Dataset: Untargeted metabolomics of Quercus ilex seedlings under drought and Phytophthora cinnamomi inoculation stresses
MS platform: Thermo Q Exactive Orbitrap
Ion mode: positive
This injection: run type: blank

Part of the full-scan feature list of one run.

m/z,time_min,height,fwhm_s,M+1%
297.1670,11.64,2.3e5,3,-
133.0290,11.64,5.7e5,13,-
247.1023,11.64,3.7e5,11,-
566.8372,11.64,3.3e5,11,-
89.9608,11.64,3.2e5,17,-
200.9735,11.64,2.7e5,2,-
159.0625,11.64,2.5e5,2,-
320.8968,11.64,2.4e5,4,-
483.3438,11.65,3.8e5,7,-
104.0097,11.65,2.9e5,7,-
165.0883,11.65,2.6e5,3,-
150.0081,11.65,2.6e5,3,-
457.3071,11.65,8.1e5,2,-
266.9270,11.65,3.6e5,4,-
128.1431,11.65,3.4e5,11,-
71.9880,11.65,3.1e5,15,-
207.0989,11.65,2.4e5,3,-
423.3436,11.66,3.6e5,1,-
72.0806,11.66,3.2e5,5,-
130.0554,11.66,2.7e5,4,-
387.0563,11.66,2.7e5,5,-
269.1721,11.66,2.4e5,3,-
80.9477,11.66,4.3e5,105,-
760.8625,11.66,3.4e5,3,-
139.9877,11.66,3.1e5,3,-
349.1828,11.66,2.7e5,5,-
150.0178,11.66,2.6e5,6,-
101.0030,11.66,2.2e5,2,-
149.0069,11.67,1.7e6,14,-
357.9123,11.67,3.3e5,3,-
164.0011,11.67,2.8e5,7,-
128.0555,11.67,2.6e5,3,-
271.1512,11.67,2.5e5,6,-
84.0806,11.67,5.9e5,61,-
236.9067,11.67,3.7e5,32,-
147.0914,11.67,2.5e5,4,-
301.1590,11.68,3.5e5,64,-
101.0595,11.68,3.3e5,6,-
262.9157,11.68,2.8e5,11,-
180.9998,11.68,2.2e5,2,-
205.0680,11.68,3.0e5,6,-
531.3860,11.68,3.0e5,9,-
73.0133,11.68,2.5e5,4,-
140.9955,11.68,2.3e5,2,-
690.8285,11.69,5.5e5,68,-
156.0264,11.69,3.6e5,61,-
150.1275,11.69,3.0e5,6,-
212.1002,11.69,2.8e5,6,-
249.1844,11.69,2.7e5,3,-
229.1407,11.69,3.9e5,40,-
269.1721,11.69,3.0e5,2,-
429.3178,11.69,2.9e5,3,-
241.0678,11.69,2.8e5,3,-
385.2919,11.69,2.7e5,4,-
94.0649,11.69,2.4e5,3,-
304.2993,11.70,8.1e5,13,-
116.9818,11.71,1.5e6,9,-
656.8063,11.71,2.6e5,5,-
140.9615,11.71,2.8e5,2,-
826.8032,11.71,2.7e5,4,-
560.8200,11.71,2.6e5,2,-
233.1468,11.71,2.6e5,4,-
104.0704,11.72,2.5e5,3,-
238.9069,11.72,3.4e5,2,-
128.1431,11.72,2.8e5,2,-
267.1927,11.73,4.0e5,61,-
113.0958,11.73,3.6e5,21,-
228.9554,11.73,2.6e5,4,-
139.9876,11.73,2.3e5,3,-
412.8622,11.73,2.8e5,2,-
155.0007,11.74,3.5e5,4,-
696.8455,11.74,7.2e5,93,-
265.0227,11.74,4.3e5,74,-
155.0315,11.74,3.5e5,3,-
180.9997,11.74,3.2e5,3,-
98.9611,11.74,3.1e5,6,-
120.0195,11.74,2.7e5,6,-
177.9573,11.74,2.6e5,5,-
149.0181,11.75,1.6e6,39,-
306.8711,11.75,3.0e5,9,-
89.9608,11.75,2.8e5,7,-
253.9454,11.75,2.8e5,2,-
285.1305,11.75,2.4e5,2,-
116.9900,11.75,1.3e6,10,-
189.0431,11.75,3.3e5,37,-
470.8893,11.75,3.2e5,3,-
249.1093,11.76,8.7e5,142,-
379.2297,11.76,3.2e5,5,-
220.9668,11.76,3.2e5,11,-
167.9879,11.76,3.1e5,3,-
520.8313,11.76,3.0e5,4,-
153.0520,11.76,2.6e5,3,-
314.8849,11.76,3.5e5,2,-
328.1589,11.76,3.1e5,3,-
397.2920,11.76,2.9e5,6,-
150.1275,11.76,2.9e5,3,-
409.3282,11.77,9.9e5,2,-
192.1592,11.77,3.0e5,3,-
106.9994,11.77,2.9e5,6,-
200.9735,11.77,2.9e5,7,-
96.0418,11.77,2.5e5,3,-
385.2917,11.78,3.0e5,6,-
387.0563,11.78,2.9e5,3,-
272.1853,11.78,2.6e5,4,-
376.3543,11.78,1.1e6,3,-
383.2035,11.78,3.1e5,30,-
281.2084,11.78,2.8e5,9,-
610.1835,11.79,1.9e6,2,46
615.1387,11.79,5.3e5,1,-
201.0366,11.79,4.2e5,16,-
129.0542,11.79,3.3e5,4,-
150.0264,11.79,3.0e5,7,-
214.9987,11.79,3.1e5,3,-
116.9717,11.79,3.0e5,4,-
374.8579,11.79,2.9e5,3,-
130.1224,11.80,7.4e5,8,-
334.9145,11.80,4.3e5,62,-
548.8369,11.80,3.4e5,7,-
202.9458,11.80,2.8e5,2,-
205.0680,11.80,2.8e5,3,-
155.0314,11.80,2.3e5,2,-
520.8313,11.81,3.7e5,6,-
297.2397,11.81,3.5e5,13,-
231.0837,11.81,3.4e5,12,-
238.9068,11.81,3.4e5,6,-
588.8187,11.81,3.1e5,4,-
301.1228,11.81,2.8e5,7,-
241.1042,11.82,3.6e5,36,-
167.0646,11.82,3.1e5,5,-
197.0417,11.82,3.1e5,10,-
116.9821,11.82,1.4e6,2,-
272.9441,11.82,1.1e6,122,-
153.0789,11.82,3.5e5,10,-
314.8851,11.82,3.4e5,4,-
572.8536,11.82,3.1e5,4,-
265.1772,11.82,2.8e5,5,-
447.2167,11.83,2.8e5,7,-
402.9018,11.83,3.7e5,4,-
246.9887,11.83,3.1e5,6,-
281.1721,11.83,3.0e5,7,-
826.8034,11.83,2.7e5,3,-
609.5918,11.84,7.6e5,2,45
149.0058,11.84,1.5e6,6,-
149.0067,11.84,1.4e6,3,-
133.0301,11.84,5.7e5,3,-
331.2085,11.84,4.6e5,15,-
83.0101,11.84,3.6e5,20,-
133.0411,11.84,3.4e5,4,-
233.1468,11.84,3.4e5,6,-
172.0940,11.84,3.0e5,5,-
167.0676,11.84,2.8e5,4,-
182.0286,11.84,2.7e5,3,-
379.2813,11.84,2.5e5,2,-
764.8330,11.85,5.7e5,94,-
269.1719,11.85,3.2e5,2,-
228.9555,11.85,3.2e5,4,-
102.0114,11.85,2.9e5,3,-
656.8060,11.85,2.9e5,5,-
124.0755,11.85,2.7e5,3,-
73.0132,11.85,2.6e5,2,-
114.0398,11.85,2.6e5,5,-
231.0472,11.85,2.5e5,3,-
120.1016,11.85,3.5e5,23,-
233.0478,11.85,3.3e5,9,-
702.8624,11.86,4.5e5,67,-
130.0553,11.86,2.7e5,2,-
374.8579,11.86,3.4e5,5,-
429.3179,11.86,3.2e5,6,-
531.3860,11.86,3.0e5,4,-
140.9614,11.86,2.8e5,7,-
165.0882,11.87,3.5e5,4,-
631.4899,11.87,3.0e5,3,-
251.1614,11.87,2.4e5,4,-
385.2918,11.88,3.3e5,2,-
167.9879,11.88,3.0e5,6,-
106.9993,11.88,2.9e5,6,-
89.9607,11.88,2.7e5,3,-
340.9315,11.88,5.4e5,128,-
73.0133,11.88,3.0e5,4,-
202.9457,11.88,2.6e5,5,-
172.0940,11.89,3.0e5,3,-
298.2816,11.89,2.9e5,4,-
249.1840,11.89,2.7e5,9,-
177.9573,11.89,2.7e5,9,-
98.9611,11.89,2.6e5,2,-
409.3093,11.89,1.2e6,2,-
241.0677,11.89,3.2e5,4,-
153.0519,11.89,2.4e5,3,-
352.8758,11.90,3.2e5,3,-
180.9997,11.90,3.1e5,7,-
150.1275,11.90,2.9e5,9,-
116.9717,11.90,3.3e5,7,-
143.9502,11.90,2.5e5,1,-
149.0059,11.91,1.4e6,5,-
295.1875,11.91,3.1e5,4,-
548.8371,11.91,3.1e5,4,-
549.4114,11.92,4.0e5,1,-
213.0730,11.92,3.8e5,39,-
402.9018,11.92,3.4e5,4,-
656.8053,11.92,3.0e5,2,-
